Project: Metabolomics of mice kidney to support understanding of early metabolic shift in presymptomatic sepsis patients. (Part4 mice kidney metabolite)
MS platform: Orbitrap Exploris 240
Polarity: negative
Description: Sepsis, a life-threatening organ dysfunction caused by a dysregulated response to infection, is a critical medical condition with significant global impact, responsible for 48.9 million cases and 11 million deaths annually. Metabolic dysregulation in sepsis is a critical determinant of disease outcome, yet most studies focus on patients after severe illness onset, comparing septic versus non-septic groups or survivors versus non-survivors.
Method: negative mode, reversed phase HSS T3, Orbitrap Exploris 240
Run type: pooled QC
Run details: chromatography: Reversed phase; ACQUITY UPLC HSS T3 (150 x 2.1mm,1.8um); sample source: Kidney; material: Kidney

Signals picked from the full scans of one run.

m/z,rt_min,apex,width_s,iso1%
305.036,5.32,1.0e5,2,-
343.010,5.32,9.2e4,3,-
314.057,5.32,8.3e4,3,-
359.230,5.32,7.0e4,3,-
377.979,5.32,5.9e4,3,-
317.065,5.32,5.8e4,2,-
363.011,5.32,5.8e4,3,-
375.982,5.32,5.7e4,3,-
400.231,5.33,6.7e4,3,-
304.028,5.33,5.6e4,4,-
397.061,5.34,3.0e5,3,14
407.933,5.34,1.4e5,3,-
209.057,5.34,1.3e5,3,-
427.991,5.34,1.1e5,3,-
346.162,5.34,9.8e4,3,-
277.083,5.34,9.4e4,3,-
382.994,5.34,9.3e4,3,-
417.962,5.34,8.3e4,3,-
409.930,5.34,8.0e4,3,-
343.210,5.34,6.1e4,3,-
309.109,5.35,3.1e5,3,16
295.094,5.35,1.9e5,3,-
233.013,5.35,1.5e5,3,-
131.035,5.35,1.4e5,3,-
202.072,5.35,1.3e5,3,-
290.118,5.35,1.2e5,3,-
389.168,5.35,1.0e5,3,-
387.189,5.35,6.4e4,5,-
255.900,5.35,6.3e4,3,-
292.130,5.36,3.4e5,3,-
438.162,5.36,8.1e4,3,-
316.152,5.36,6.6e4,3,-
468.294,5.36,6.3e4,3,-
533.172,5.37,4.5e5,3,20
475.243,5.37,3.4e5,3,23
455.155,5.37,3.3e5,3,20
482.174,5.37,1.7e5,3,-
419.178,5.37,1.2e5,2,-
521.248,5.37,8.6e4,3,-
189.858,5.37,8.2e4,20,-
387.225,5.37,7.0e4,3,-
511.219,5.37,6.6e4,3,-
390.954,5.39,2.8e5,3,-
302.066,5.39,2.0e5,3,-
400.983,5.39,1.7e5,3,-
392.951,5.39,1.7e5,3,-
266.090,5.39,1.3e5,3,-
459.930,5.39,1.3e5,3,-
276.981,5.39,1.1e5,3,-
411.012,5.39,1.1e5,3,-
301.131,5.39,9.4e4,3,-
304.063,5.39,9.0e4,3,-
312.958,5.39,7.9e4,3,-
461.927,5.39,7.7e4,2,-
287.010,5.39,7.5e4,3,-
469.959,5.39,7.2e4,3,-
134.047,5.39,6.8e4,3,-
479.988,5.39,6.7e4,2,-
183.848,5.40,1.6e5,19,-
373.221,5.40,8.0e4,3,-
236.060,5.40,7.1e4,3,-
397.061,5.41,1.7e5,3,-
395.157,5.41,1.1e5,3,-
288.989,5.43,2.8e5,3,-
278.960,5.43,2.6e5,3,-
389.984,5.43,1.8e5,3,-
314.937,5.43,1.3e5,3,-
74.025,5.43,1.3e5,3,-
269.940,5.43,1.2e5,3,-
233.962,5.43,1.2e5,3,-
400.013,5.43,1.2e5,3,-
304.908,5.43,1.1e5,3,-
391.981,5.43,1.1e5,3,-
316.934,5.43,1.0e5,3,-
268.931,5.43,9.6e4,3,-
306.905,5.43,9.6e4,3,-
324.966,5.43,9.4e4,3,-
306.041,5.43,8.6e4,3,-
278.046,5.43,8.3e4,3,-
280.957,5.43,8.3e4,3,-
243.991,5.43,8.0e4,3,-
172.830,5.43,7.2e4,26,-
270.929,5.43,6.9e4,3,-
410.041,5.43,6.8e4,3,-
271.937,5.43,6.6e4,2,-
207.837,5.44,2.3e5,18,-
233.097,5.44,2.1e5,3,-
357.961,5.44,2.0e5,3,-
359.958,5.44,1.2e5,3,-
197.808,5.44,1.1e5,18,-
161.850,5.44,1.1e5,7,-
163.847,5.44,9.9e4,18,-
167.928,5.44,9.6e4,19,-
255.822,5.44,9.0e4,25,-
389.187,5.44,8.9e4,3,-
321.985,5.44,8.8e4,3,-
209.834,5.44,6.8e4,18,-
205.840,5.45,2.1e5,18,-
279.099,5.47,4.0e5,3,15
221.947,5.47,2.7e5,26,6
229.874,5.47,2.5e5,25,-
219.845,5.47,2.2e5,25,-
136.910,5.47,1.9e5,20,-
211.918,5.47,1.8e5,18,-
336.859,5.47,1.8e5,20,12
170.871,5.47,1.7e5,20,-
221.842,5.47,1.5e5,25,-
177.957,5.47,1.5e5,26,-
336.157,5.47,1.3e5,3,-
172.868,5.47,1.2e5,20,-
157.872,5.47,1.2e5,26,-
257.819,5.47,9.0e4,24,-
326.830,5.47,7.3e4,19,-
257.914,5.47,7.1e4,25,-
193.877,5.47,6.1e4,19,-
182.897,5.47,5.6e4,20,-
217.866,5.48,4.4e5,18,-
127.870,5.48,4.1e5,18,-
227.894,5.48,3.2e5,19,-
180.900,5.48,1.9e5,20,-
126.881,5.48,1.9e5,20,-
164.836,5.48,1.6e5,26,-
239.903,5.48,1.6e5,26,-
180.973,5.48,1.4e5,26,-
128.878,5.48,1.3e5,20,-
170.833,5.48,1.2e5,26,-
185.845,5.48,1.2e5,21,-
238.858,5.48,1.0e5,19,-
123.902,5.48,9.2e4,19,-
231.871,5.48,9.2e4,20,-
238.875,5.48,7.4e4,7,-
240.855,5.48,7.0e4,19,-
248.887,5.48,6.9e4,19,-
219.863,5.48,6.7e4,19,-
129.867,5.48,6.7e4,10,-
248.904,5.48,6.6e4,7,-
359.183,5.48,6.4e4,3,-
148.879,5.48,6.4e4,18,-
201.889,5.48,5.8e4,7,-
307.016,5.50,3.2e5,3,-
418.144,5.50,2.0e5,2,-
296.987,5.50,1.7e5,4,-
385.032,5.50,1.5e5,2,-
416.128,5.50,1.2e5,3,-
309.013,5.50,1.1e5,2,-
298.984,5.50,1.0e5,2,-
308.125,5.50,9.9e4,3,-
499.705,5.50,7.7e4,3,-
315.049,5.50,7.3e4,4,-
304.151,5.50,7.2e4,3,-
330.022,5.50,7.1e4,2,-
332.964,5.50,6.7e4,2,-
386.118,5.50,6.7e4,3,-
334.960,5.50,5.8e4,3,-
275.125,5.50,5.6e4,3,-
558.161,5.51,3.9e5,4,-
273.055,5.51,3.6e5,4,-
340.128,5.51,3.0e5,3,-
286.177,5.51,2.7e5,3,-
188.093,5.51,2.4e5,3,-
685.285,5.51,2.3e5,3,28
255.045,5.51,2.2e5,3,-
161.046,5.51,1.9e5,3,-
326.060,5.51,1.6e5,4,17
488.178,5.51,1.5e5,3,-
363.050,5.51,1.5e5,4,-
318.168,5.51,1.5e5,3,-
263.026,5.51,1.3e5,4,-
436.136,5.51,1.2e5,3,-
360.177,5.51,1.2e5,3,-
342.125,5.51,1.0e5,2,-
307.986,5.51,9.6e4,3,-
480.145,5.51,8.6e4,3,-
429.977,5.51,8.2e4,3,-
457.145,5.51,8.1e4,3,-
634.288,5.51,7.6e4,2,-
305.989,5.51,7.3e4,3,-
390.150,5.51,7.2e4,3,-
189.940,5.51,6.6e4,7,-
473.988,5.51,6.0e4,2,-
443.161,5.52,4.4e5,3,-
616.290,5.52,3.4e5,3,-
304.079,5.52,3.3e5,3,-
400.179,5.52,3.3e5,3,21
607.269,5.52,3.1e5,3,35
513.163,5.52,2.4e5,3,-
188.941,5.52,2.4e5,7,16
640.253,5.52,2.3e5,3,-
442.173,5.52,2.3e5,3,32
154.089,5.52,2.3e5,3,-
447.177,5.52,1.8e5,3,-
394.162,5.52,1.8e5,3,-
603.107,5.52,1.6e5,3,38
437.144,5.52,1.6e5,3,-
129.019,5.52,1.4e5,3,-
240.109,5.52,1.2e5,3,-
615.305,5.52,1.2e5,3,-
213.125,5.52,1.1e5,7,-
302.080,5.52,1.0e5,3,25
288.156,5.52,9.5e4,4,-
386.039,5.52,8.6e4,3,-
316.057,5.52,7.5e4,3,-
357.214,5.52,6.6e4,3,-
416.216,5.52,6.1e4,3,-
591.107,5.52,5.9e4,3,-
513.129,5.53,3.8e5,3,-
357.226,5.53,2.8e5,3,-
316.188,5.53,2.5e5,4,-
171.116,5.53,2.2e5,3,-
489.167,5.53,2.1e5,3,-
297.122,5.53,2.0e5,3,-
310.118,5.53,1.9e5,3,-
261.146,5.53,1.6e5,3,-
386.005,5.53,1.5e5,3,-
375.139,5.53,1.3e5,3,-
388.134,5.53,9.7e4,3,-
376.011,5.53,8.8e4,4,-
405.073,5.53,7.7e4,3,-
112.988,5.53,7.5e4,4,-
331.030,5.53,7.0e4,3,-
261.007,5.53,6.6e4,5,-
399.083,5.53,6.3e4,3,-
463.982,5.53,6.2e4,4,-
316.038,5.53,5.7e4,3,-
375.188,5.54,4.1e5,3,16
609.247,5.54,3.6e5,2,-
274.141,5.54,1.6e5,4,-
375.977,5.54,1.2e5,3,-
388.174,5.54,9.9e4,3,-
320.173,5.55,3.8e5,3,-
555.192,5.55,2.8e5,3,38
453.170,5.55,1.9e5,3,-
427.096,5.55,1.5e5,3,-
435.112,5.55,1.5e5,3,-
392.128,5.55,1.4e5,2,-
324.133,5.55,1.3e5,5,-
316.151,5.55,9.4e4,4,-
504.105,5.55,9.2e4,4,-
168.030,5.55,7.3e4,3,-
233.012,5.55,7.1e4,4,-
402.149,5.55,6.2e4,5,-
505.113,5.55,5.9e4,3,-
720.271,5.57,3.9e5,2,-
564.194,5.57,3.3e5,2,-
232.931,5.57,2.5e5,7,-
371.266,5.57,2.2e5,3,-
479.248,5.57,2.2e5,3,-
366.131,5.57,2.2e5,3,-
587.007,5.57,1.9e5,3,-
462.257,5.57,1.7e5,3,-
318.010,5.57,1.7e5,3,18
454.225,5.57,1.5e5,3,-
416.251,5.57,1.5e5,3,-
229.937,5.57,1.4e5,7,-
488.200,5.57,1.4e5,3,-
530.244,5.57,1.3e5,3,-
318.167,5.57,1.1e5,3,-
294.030,5.57,1.1e5,3,-
117.056,5.57,1.1e5,3,-
143.952,5.57,1.1e5,8,-
351.143,5.57,9.6e4,3,-
175.942,5.57,9.2e4,8,-
348.120,5.57,8.9e4,3,-
191.020,5.57,7.2e4,7,-
186.934,5.57,6.6e4,7,-
141.936,5.57,6.5e4,3,-
418.039,5.58,4.3e5,4,-
265.004,5.58,4.1e5,4,6
381.155,5.58,3.8e5,3,-
467.933,5.58,3.6e5,4,32
373.209,5.58,3.6e5,3,-
583.118,5.58,3.5e5,3,29
497.063,5.58,2.6e5,3,-
426.072,5.58,2.4e5,3,34
661.134,5.58,2.4e5,3,33
459.171,5.58,2.0e5,3,-
431.076,5.58,1.7e5,3,-
345.178,5.58,1.5e5,3,-
254.976,5.58,1.5e5,5,-
302.172,5.58,1.4e5,3,-
157.931,5.58,1.4e5,6,-
383.151,5.58,1.3e5,2,-
470.079,5.58,1.2e5,2,-
420.035,5.58,1.2e5,3,-
399.114,5.58,1.1e5,3,-
299.936,5.58,1.1e5,4,-
472.077,5.58,1.0e5,3,-
374.049,5.58,1.0e5,3,-
253.968,5.58,8.9e4,4,-
297.939,5.58,8.8e4,4,-
315.168,5.58,8.7e4,3,-
301.934,5.58,7.5e4,3,-
395.170,5.58,7.4e4,5,-
293.939,5.58,7.0e4,3,-
280.041,5.58,6.9e4,5,-
421.927,5.58,6.6e4,4,-
346.162,5.58,6.3e4,5,-
203.082,5.58,6.2e4,7,-
308.007,5.58,6.0e4,3,-
542.061,5.59,3.4e5,4,24
630.182,5.59,3.2e5,3,-
244.130,5.59,2.6e5,3,-
496.055,5.59,2.1e5,4,-
501.080,5.59,2.1e5,3,-
408.176,5.59,1.6e5,3,-
361.105,5.59,1.5e5,2,-
312.951,5.59,1.4e5,4,-
210.026,5.59,1.1e5,3,-
441.045,5.59,1.1e5,3,-
367.960,5.59,1.0e5,4,-
377.989,5.59,9.8e4,5,-
393.102,5.59,9.7e4,3,-
322.980,5.59,9.2e4,5,-
359.194,5.59,9.1e4,3,-
455.933,5.59,8.2e4,4,-
575.006,5.59,8.1e4,3,-
302.136,5.59,7.8e4,4,-
513.106,5.59,6.0e4,3,-
532.032,5.59,5.9e4,3,-
464.045,5.59,5.6e4,3,-
392.035,5.60,3.5e5,3,14
382.006,5.60,2.5e5,3,14
298.965,5.60,2.1e5,3,-
521.287,5.60,1.8e5,3,-
371.977,5.60,1.3e5,3,-
288.937,5.60,1.2e5,6,-
354.999,5.60,9.2e4,5,-
548.306,5.60,9.2e4,3,-
359.230,5.60,8.0e4,3,-
373.974,5.60,7.8e4,3,-
641.376,5.60,7.2e4,3,-
306.999,5.60,6.2e4,4,-
321.972,5.60,5.8e4,3,-
286.177,5.61,2.6e5,3,-
376.982,5.61,1.4e5,3,-
290.934,5.61,8.5e4,5,-
400.170,5.61,7.7e4,2,-
485.309,5.61,7.5e4,3,-
531.315,5.61,7.3e4,3,-
599.303,5.61,6.6e4,3,-
158.908,5.61,6.2e4,5,-
324.913,5.61,5.8e4,3,-
366.952,5.61,5.6e4,3,-
217.866,5.62,3.3e5,11,-
127.870,5.62,3.1e5,11,-
258.146,5.62,2.9e5,5,17
207.931,5.62,2.0e5,12,-
101.941,5.62,1.1e5,12,-
452.192,5.62,8.8e4,3,-
530.208,5.62,7.8e4,3,-
511.793,5.62,7.4e4,10,20
219.863,5.62,6.6e4,11,-
148.879,5.62,6.4e4,5,-
133.907,5.62,6.3e4,7,-
236.929,5.62,5.8e4,12,-
197.808,5.62,5.7e4,12,-
465.787,5.62,5.7e4,12,-
102.949,5.63,2.7e5,32,-
126.881,5.63,2.1e5,12,-
170.871,5.63,1.8e5,12,-
211.918,5.63,1.6e5,11,-
128.878,5.63,1.5e5,12,-
205.840,5.63,1.4e5,11,-
239.903,5.63,1.4e5,12,-
336.018,5.63,1.3e5,3,-
346.047,5.63,1.3e5,3,-
172.868,5.63,1.2e5,12,-
187.861,5.63,1.2e5,12,-
197.902,5.63,1.1e5,11,-
304.097,5.63,1.1e5,3,-
216.981,5.63,8.9e4,4,-
138.907,5.63,7.9e4,12,-
765.917,5.63,6.9e4,3,93
134.988,5.63,6.8e4,12,-
153.900,5.63,6.4e4,11,-
149.887,5.63,6.0e4,12,-
686.348,5.64,3.7e5,3,36
332.183,5.64,1.5e5,3,-
325.990,5.64,1.1e5,3,-
288.157,5.64,8.7e4,3,-
326.830,5.64,8.0e4,11,-
327.986,5.64,7.4e4,3,-
248.887,5.64,7.0e4,12,-
421.974,5.64,6.8e4,3,-
182.897,5.64,6.0e4,12,-
162.839,5.65,4.5e5,12,4
432.160,5.65,1.8e5,3,-
354.144,5.65,1.4e5,3,-
330.167,5.65,8.4e4,3,-
257.913,5.65,7.4e4,12,-
172.830,5.65,6.9e4,12,-
424.058,5.67,1.6e5,3,-
239.053,5.67,1.3e5,5,-
414.029,5.67,1.3e5,3,-
404.000,5.67,1.1e5,3,-
459.221,5.67,1.1e5,3,-
415.231,5.67,1.0e5,3,-
379.060,5.67,6.9e4,3,-
267.073,5.67,5.6e4,3,-
317.126,5.68,1.6e5,3,-
